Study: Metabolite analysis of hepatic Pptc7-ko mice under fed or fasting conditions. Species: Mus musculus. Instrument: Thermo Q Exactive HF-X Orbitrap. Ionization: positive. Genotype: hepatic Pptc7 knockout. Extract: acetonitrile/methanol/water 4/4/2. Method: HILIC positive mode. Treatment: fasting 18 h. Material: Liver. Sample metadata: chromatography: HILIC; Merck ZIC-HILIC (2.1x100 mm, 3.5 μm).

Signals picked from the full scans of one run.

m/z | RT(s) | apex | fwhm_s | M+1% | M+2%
147.076 | 695 | 2.3e6 | 5 | 6 | -
100.076 | 695 | 1.7e6 | 4 | - | -
336.140 | 695 | 3.4e5 | 3 | - | -
394.206 | 695 | 3.2e5 | 6 | - | -
575.100 | 696 | 3.0e6 | 3 | 20 | -
112.051 | 696 | 2.5e6 | 4 | 5 | -
424.101 | 696 | 1.8e6 | 3 | 16 | -
234.025 | 696 | 1.7e6 | 4 | - | -
346.040 | 696 | 1.4e6 | 4 | - | -
120.066 | 696 | 1.0e6 | 4 | - | -
535.094 | 696 | 6.5e5 | 3 | - | -
216.014 | 696 | 5.8e5 | 4 | - | -
247.129 | 696 | 5.4e5 | 3 | - | -
423.078 | 696 | 4.9e5 | 3 | - | -
213.040 | 696 | 3.6e5 | 4 | - | -
709.099 | 696 | 3.3e5 | 3 | - | -
408.029 | 696 | 3.1e5 | 3 | - | -
111.092 | 696 | 3.0e5 | 8 | - | -
384.025 | 696 | 2.9e5 | 2 | - | -
229.118 | 696 | 2.8e5 | 5 | - | -
687.117 | 696 | 1.8e6 | 3 | 23 | -
369.213 | 696 | 1.3e6 | 17 | - | -
247.093 | 696 | 1.3e6 | 5 | 13 | -
442.042 | 696 | 8.0e5 | 3 | 23 | -
597.082 | 696 | 5.2e5 | 3 | - | -
157.097 | 696 | 4.0e5 | 3 | - | -
290.020 | 696 | 3.9e5 | 3 | - | -
332.147 | 696 | 3.0e5 | 3 | - | -
214.107 | 697 | 1.3e6 | 5 | 12 | -
915.193 | 697 | 5.7e5 | 3 | - | -
640.197 | 697 | 5.7e5 | 3 | 19 | -
749.104 | 697 | 5.5e5 | 3 | - | -
340.160 | 698 | 8.7e5 | 6 | 19 | -
218.984 | 698 | 3.7e5 | 12 | - | -
395.070 | 698 | 3.1e5 | 4 | - | -
506.005 | 698 | 2.9e5 | 2 | - | -
299.121 | 698 | 1.0e6 | 4 | - | -
621.168 | 698 | 7.3e5 | 4 | - | -
247.165 | 698 | 6.5e5 | 7 | - | -
338.030 | 699 | 5.3e5 | 4 | - | -
234.053 | 699 | 4.1e5 | 5 | - | -
98.984 | 699 | 3.2e5 | 4 | - | -
258.379 | 700 | 1.7e6 | 3 | - | -
257.837 | 700 | 1.0e6 | 4 | - | -
305.145 | 700 | 9.3e5 | 4 | - | -
257.098 | 700 | 8.9e5 | 6 | - | -
318.076 | 700 | 6.4e5 | 5 | - | -
306.502 | 700 | 2.8e5 | 4 | - | -
184.073 | 701 | 2.0e6 | 5 | - | -
380.154 | 701 | 1.5e6 | 10 | 15 | -
296.066 | 701 | 1.2e6 | 4 | - | -
537.194 | 701 | 1.1e6 | 3 | - | -
124.999 | 701 | 1.0e6 | 5 | - | -
266.105 | 701 | 7.2e5 | 4 | - | -
400.050 | 701 | 7.0e5 | 4 | - | -
257.845 | 701 | 6.9e5 | 5 | - | -
358.216 | 701 | 4.1e5 | 19 | - | -
243.026 | 701 | 4.0e5 | 4 | - | -
257.892 | 701 | 2.9e5 | 3 | - | -
132.102 | 701 | 1.7e6 | 6 | - | -
86.097 | 702 | 5.1e5 | 16 | - | -
131.081 | 702 | 3.1e5 | 9 | - | -
263.124 | 702 | 7.5e5 | 4 | - | -
414.064 | 702 | 6.4e5 | 5 | 18 | -
374.144 | 702 | 5.9e5 | 4 | - | -
404.025 | 702 | 3.4e5 | 5 | - | -
132.077 | 703 | 3.5e6 | 13 | - | -
354.139 | 703 | 1.7e6 | 14 | 15 | -
142.948 | 703 | 1.2e6 | 10 | - | -
370.216 | 703 | 3.0e5 | 17 | - | -
344.146 | 704 | 1.5e6 | 5 | 15 | -
104.993 | 704 | 9.9e5 | 6 | - | -
205.082 | 704 | 7.0e5 | 4 | 13 | -
183.974 | 704 | 5.0e5 | 11 | - | -
146.019 | 704 | 4.3e5 | 15 | - | -
229.154 | 704 | 3.1e6 | 9 | 14 | -
142.086 | 704 | 1.5e6 | 5 | 8 | -
288.253 | 704 | 7.1e5 | 9 | 16 | -
159.113 | 704 | 5.9e5 | 6 | - | -
290.120 | 704 | 3.6e5 | 4 | - | -
262.906 | 704 | 3.1e5 | 7 | - | -
146.980 | 704 | 3.1e5 | 9 | - | -
191.066 | 705 | 1.6e6 | 4 | 7 | -
106.087 | 705 | 1.5e6 | 11 | - | -
144.982 | 705 | 6.7e5 | 8 | - | -
231.097 | 706 | 2.4e6 | 5 | 9 | -
101.071 | 706 | 6.2e5 | 12 | - | -
111.092 | 706 | 2.8e5 | 12 | - | -
357.213 | 706 | 2.6e6 | 20 | - | -
147.076 | 706 | 2.5e6 | 8 | 6 | -
444.031 | 706 | 9.7e5 | 5 | 9 | -
261.417 | 706 | 9.3e5 | 4 | - | -
260.868 | 706 | 7.8e5 | 4 | - | -
157.061 | 706 | 5.1e5 | 11 | - | -
339.121 | 706 | 5.1e5 | 5 | - | -
708.511 | 706 | 4.8e5 | 7 | - | -
253.122 | 706 | 4.5e5 | 5 | - | -
90.092 | 706 | 3.7e5 | 13 | - | -
262.180 | 706 | 3.5e5 | 3 | - | -
460.269 | 706 | 3.1e5 | 9 | 45 | -
